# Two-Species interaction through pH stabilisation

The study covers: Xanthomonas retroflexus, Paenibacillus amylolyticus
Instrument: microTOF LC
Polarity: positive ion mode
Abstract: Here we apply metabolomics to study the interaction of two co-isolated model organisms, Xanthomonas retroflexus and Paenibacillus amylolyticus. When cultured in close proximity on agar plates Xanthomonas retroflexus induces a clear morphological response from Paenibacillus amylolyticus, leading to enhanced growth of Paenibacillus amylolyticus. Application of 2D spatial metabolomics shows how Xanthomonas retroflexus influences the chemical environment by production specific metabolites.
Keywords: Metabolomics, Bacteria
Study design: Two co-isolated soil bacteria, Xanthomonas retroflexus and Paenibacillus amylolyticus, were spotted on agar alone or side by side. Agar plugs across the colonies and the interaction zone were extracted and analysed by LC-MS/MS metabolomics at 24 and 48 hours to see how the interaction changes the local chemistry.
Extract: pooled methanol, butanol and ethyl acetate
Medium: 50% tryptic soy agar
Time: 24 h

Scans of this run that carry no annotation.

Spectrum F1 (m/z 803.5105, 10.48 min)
	189.016 [1]
	301.142 [12]
	302.146 [2]
	413.268 [100]
	414.268 [22]
	415.272 [3]

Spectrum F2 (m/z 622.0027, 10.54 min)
	158.117 [13]
	289.943 [16]
	290.925 [16]
	331.956 [16]
	393.976 [32]
	413.979 [19]
	415.971 [17]
	455.985 [21]
	457.984 [12]
	475.998 [32]
	477.986 [54]
	540.008 [100]
	541.017 [16]
	558.020 [49]

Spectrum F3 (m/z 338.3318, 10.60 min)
	95.086 [36]
	97.097 [48]
	100.075 [40]
	107.086 [34]
	111.082 [41]
	114.092 [31]
	121.103 [37]
	135.119 [28]
	139.111 [34]
	149.134 [48]
	163.149 [37]
	296.330 [100]
	303.303 [61]
	321.316 [46]

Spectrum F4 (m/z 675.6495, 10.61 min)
	111.112 [4]
	114.091 [5]
	149.133 [5]
	198.185 [5]
	212.202 [4]
	240.233 [4]
	254.251 [4]
	268.265 [5]
	303.304 [28]
	304.310 [6]
	321.317 [41]
	322.320 [8]
	338.343 [100]
	339.347 [27]

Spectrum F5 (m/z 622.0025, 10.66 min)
	289.942 [16]
	309.953 [16]
	331.954 [35]
	351.968 [19]
	393.975 [27]
	413.975 [21]
	449.229 [23]
	455.983 [29]
	475.993 [22]
	477.991 [39]
	505.286 [19]
	540.007 [100]
	541.006 [24]
	558.016 [31]

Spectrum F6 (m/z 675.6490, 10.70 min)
	198.186 [7]
	212.202 [5]
	218.121 [6]
	226.216 [6]
	254.249 [5]
	268.265 [6]
	282.281 [5]
	303.303 [24]
	304.310 [5]
	321.315 [34]
	322.320 [9]
	338.343 [100]
	339.345 [30]
	340.351 [5]

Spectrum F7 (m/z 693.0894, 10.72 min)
	223.069 [20]
	234.149 [100]
	235.152 [18]
	299.062 [49]
	301.059 [23]
	359.039 [22]
	402.982 [25]
	415.035 [21]
	417.034 [30]
	420.991 [34]
	491.058 [18]

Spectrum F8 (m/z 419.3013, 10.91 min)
	149.024 [100]
	407.294 [24]
	417.314 [52]

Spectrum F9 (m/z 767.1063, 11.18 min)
	225.050 [52]
	281.047 [42]
	299.061 [57]
	300.064 [42]
	355.071 [51]
	357.067 [42]
	400.983 [53]
	401.984 [55]
	402.980 [100]
	418.995 [56]
	419.995 [56]
	420.993 [65]
	477.001 [57]
	491.055 [52]

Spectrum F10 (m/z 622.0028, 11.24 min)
	289.946 [26]
	331.955 [20]
	393.969 [26]
	475.993 [26]
	477.991 [41]
	511.261 [22]
	540.004 [100]
	558.018 [38]

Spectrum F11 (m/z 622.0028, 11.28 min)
	393.968 [27]
	455.982 [26]
	475.991 [25]
	477.988 [59]
	511.265 [36]
	540.004 [100]

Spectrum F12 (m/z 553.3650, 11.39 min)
	263.198 [6]
	312.175 [4]
	313.182 [100]
	314.184 [22]
	315.182 [6]

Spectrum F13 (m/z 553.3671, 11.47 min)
	263.199 [6]
	312.175 [3]
	313.183 [100]
	314.185 [17]
	315.181 [9]
	550.620 [1]
	551.629 [1]

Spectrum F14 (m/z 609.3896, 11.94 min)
	369.206 [74]
	441.222 [100]
	479.268 [50]

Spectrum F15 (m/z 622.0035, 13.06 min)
	125.992 [12]
	287.951 [15]
	289.945 [19]
	331.954 [33]
	351.958 [16]
	393.971 [34]
	413.978 [14]
	415.973 [27]
	455.988 [37]
	457.986 [12]
	475.994 [29]
	477.985 [43]
	540.006 [100]
	558.017 [33]

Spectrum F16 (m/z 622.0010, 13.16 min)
	289.944 [28]
	413.977 [31]
	477.984 [30]
	540.009 [100]
	558.017 [32]

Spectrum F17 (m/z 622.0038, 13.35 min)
	267.943 [11]
	289.944 [12]
	331.955 [14]
	351.962 [16]
	393.970 [24]
	413.972 [18]
	415.969 [11]
	455.982 [22]
	457.985 [10]
	475.993 [22]
	477.988 [48]
	540.005 [100]
	541.005 [15]
	558.019 [29]

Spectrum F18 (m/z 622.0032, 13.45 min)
	267.944 [10]
	269.940 [13]
	287.949 [12]
	289.946 [14]
	331.951 [18]
	351.964 [13]
	393.972 [23]
	413.978 [17]
	455.984 [19]
	475.996 [26]
	477.989 [45]
	540.005 [100]
	541.005 [11]
	558.015 [33]
